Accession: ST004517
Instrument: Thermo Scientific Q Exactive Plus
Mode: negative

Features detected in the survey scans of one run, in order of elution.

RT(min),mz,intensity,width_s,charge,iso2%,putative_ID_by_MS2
8.75,1075.6351,1.0e6,3,1,17,
8.93,243.1242,1.8e6,3,1,1,
8.93,297.0985,1.5e6,3,1,2,
8.95,283.1192,3.9e6,6,1,2,
9.03,317.1513,6.1e6,3,1,2,
9.14,487.2383,1.4e6,4,1,3,
9.19,253.0512,1.0e7,4,1,1,
9.27,112.9858,1.1e6,59,-,-,
9.29,301.1452,3.5e6,3,1,2,
9.30,323.6230,1.6e6,3,2,-,
9.38,387.1095,1.0e6,3,1,3,
9.49,589.3043,6.1e7,5,1,8,
9.49,1179.6393,2.7e6,3,1,33,
9.49,652.2999,2.0e6,5,1,9,
9.80,112.9859,1.2e6,20,-,-,
9.90,469.2818,1.0e6,3,1,5,
9.94,285.1828,2.1e6,4,1,-,
10.08,487.2383,1.1e6,4,1,3,
10.11,112.9858,1.2e6,44,-,-,
10.14,407.2808,4.5e7,3,1,4,C24H39O5-
10.14,453.2865,2.6e7,3,1,5,
10.14,815.5928,4.3e6,3,1,14,
10.14,470.2765,1.8e6,3,1,5,
10.14,475.2686,1.3e6,4,1,6,C25H40NaO7-
10.14,492.2977,1.3e6,3,1,5,
10.15,257.0827,1.1e6,3,1,-,C15H13O4-
10.39,272.1299,1.2e6,4,1,1,C16H18NO3-
10.41,485.2223,1.4e6,4,1,2,
10.42,251.1294,1.7e6,4,1,-,C14H19O4-
10.43,279.1608,1.1e6,4,1,2,C16H23O4-
10.51,487.2382,1.5e6,3,1,3,
10.58,273.0774,1.2e6,4,1,1,C15H13O5-
10.59,451.2708,6.8e6,3,1,4,C25H39O7-
10.66,501.2140,2.7e6,4,1,5,
10.66,112.9858,1.2e6,4,-,-,
10.69,473.2188,1.2e6,4,1,5,
10.71,215.1293,1.1e6,3,1,-,
10.74,469.2273,1.9e6,4,1,2,
10.79,469.2814,1.3e6,3,1,5,
10.80,483.3335,1.1e6,3,1,5,
